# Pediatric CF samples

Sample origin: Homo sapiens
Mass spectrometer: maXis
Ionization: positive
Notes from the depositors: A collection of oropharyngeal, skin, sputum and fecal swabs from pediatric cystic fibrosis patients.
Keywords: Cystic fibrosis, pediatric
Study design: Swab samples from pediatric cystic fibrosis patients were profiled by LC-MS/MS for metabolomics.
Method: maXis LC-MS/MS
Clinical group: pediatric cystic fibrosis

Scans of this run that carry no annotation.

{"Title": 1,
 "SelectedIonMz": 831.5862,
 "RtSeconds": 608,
 "mz": [175.1301,227.1995,228.2019,233.1690,291.2164,309.2790,335.1469,367.0211,379.1319,407.1241,423.1028,435.2005,436.2034,481.2058,505.3341,509.2733,537.2676,538.2709,639.3373,640.3405,829.6340,831.5819],
 "rel_int": [5,14,6,5,5,9,9,8,6,5,5,8,6,7,5,8,50,12,21,14,11,100]}

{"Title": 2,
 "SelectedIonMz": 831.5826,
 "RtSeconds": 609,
 "mz": [117.0872,175.1319,227.2000,228.2011,233.1720,279.0802,295.0003,309.2774,335.1480,397.0771,409.2238,447.2908,481.2172,505.3470,537.2723,538.2698,563.3755,621.4254,639.3454,640.3436,829.6563,831.5792],
 "rel_int": [4,5,9,5,4,5,3,6,5,4,5,3,6,5,16,6,5,4,11,8,7,100]}

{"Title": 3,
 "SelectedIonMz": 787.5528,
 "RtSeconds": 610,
 "mz": [184.0651,227.2008,228.2005,243.2044,260.2330,261.2199,278.2304,291.2322,309.2771,337.1009,338.1068,365.1311,445.2500,471.3390,472.3510,570.5214,783.8690,784.1921,784.5961,785.5452,785.6012,787.5530],
 "rel_int": [3,15,7,5,5,3,3,3,9,17,4,4,3,10,5,4,6,3,3,4,7,100]}

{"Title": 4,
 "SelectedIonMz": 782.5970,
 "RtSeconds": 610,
 "mz": [117.0900,133.0819,175.1311,199.1635,227.1987,228.2015,229.2015,233.1721,255.2310,325.2732,327.2423,337.1035,338.1031,365.1358,465.3742,471.3391,563.3682,588.5325,621.4187,679.4542,780.5811,782.5866],
 "rel_int": [4,6,4,7,100,19,5,5,6,3,3,17,6,15,5,9,3,3,4,4,3,4]}

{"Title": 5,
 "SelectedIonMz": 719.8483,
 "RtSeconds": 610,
 "mz": [117.0876,119.0474,133.0825,137.1051,163.0754,175.1271,177.1096,233.1716,251.1283,273.1839,283.2596,284.2623,291.2110,309.2793,427.2346,555.4749,563.3788,621.4089,679.4590,716.5529,717.4918,717.5399],
 "rel_int": [27,12,19,15,19,15,21,31,21,14,100,24,13,13,11,11,13,12,12,11,15,13]}

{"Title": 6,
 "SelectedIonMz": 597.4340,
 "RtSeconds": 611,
 "mz": [111.0763,128.0427,135.0767,153.0864,157.0991,174.1416,181.0771,195.0976,196.1048,212.1776,225.0571,225.0854,259.1661,263.2084,284.2930,315.1582,317.1677,318.1770,343.1784,595.4234,595.4879,597.4344],
 "rel_int": [14,8,6,15,11,10,8,15,10,8,8,7,10,7,7,10,60,17,7,9,8,100]}

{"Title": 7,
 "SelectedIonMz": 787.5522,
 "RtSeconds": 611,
 "mz": [133.0807,227.1988,228.2005,231.2142,256.2363,260.2297,278.2482,309.2709,310.2759,311.2912,337.1028,365.1298,445.2295,471.3408,472.3413,588.5251,783.5340,784.5377,784.5886,785.5474,785.6040,787.5541],
 "rel_int": [2,6,6,2,2,2,2,4,2,2,15,4,2,10,3,2,2,2,2,4,8,100]}

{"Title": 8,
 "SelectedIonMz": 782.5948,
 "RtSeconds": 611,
 "mz": [175.1278,199.1685,227.1974,228.1997,233.1722,239.1477,255.2270,260.2350,292.2180,325.2750,337.1053,338.1044,365.1367,366.1332,447.2941,465.3668,466.3692,471.3007,471.3439,505.3268,583.3852,737.5055],
 "rel_int": [4,5,100,9,3,3,6,3,3,3,17,5,9,3,4,6,4,4,7,3,3,4]}

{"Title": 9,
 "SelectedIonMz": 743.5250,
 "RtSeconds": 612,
 "mz": [125.0865,156.1073,189.1665,226.9491,227.1916,228.2046,233.1498,265.2195,291.2324,309.2784,359.1136,365.1459,379.2297,467.2940,491.3798,678.5957,739.5638,740.5713,741.5031,741.5261,741.5847,743.5266],
 "rel_int": [2,3,3,2,3,4,2,2,3,7,2,2,2,2,2,3,3,4,2,2,11,100]}

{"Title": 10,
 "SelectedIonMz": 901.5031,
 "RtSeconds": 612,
 "mz": [108.0692,117.0853,199.1617,309.2768,403.0583,533.2460,543.2997,552.2124,561.4233,615.4709,636.3480,679.3635,721.3999,897.6440,898.6111,898.6962,899.4888,899.5621,899.6008,899.6400,899.7072,901.5031],
 "rel_int": [4,4,4,4,4,4,4,5,5,4,5,4,4,4,4,7,5,6,6,7,8,100]}

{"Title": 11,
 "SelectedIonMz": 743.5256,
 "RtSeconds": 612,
 "mz": [133.0826,227.1978,228.2010,233.0679,257.2216,260.2390,261.2348,263.2319,265.2128,309.2749,310.2836,337.1051,338.1154,397.3839,401.2343,457.2812,562.5032,739.5629,740.5519,741.5168,741.5798,743.5253],
 "rel_int": [2,5,6,2,2,2,5,2,3,10,3,2,3,2,2,2,2,4,2,3,7,100]}

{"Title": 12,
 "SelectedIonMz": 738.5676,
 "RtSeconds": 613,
 "mz": [95.0940,107.0758,145.0861,151.1100,199.1665,200.1784,227.1965,228.2020,243.2120,255.2338,260.2304,271.2208,278.2181,326.2682,337.0992,479.3834,499.3728,501.3766,560.5018,735.6188,736.5282,738.5661],
 "rel_int": [2,2,3,2,4,2,100,14,4,4,7,3,3,2,4,2,3,2,2,2,4,3]}
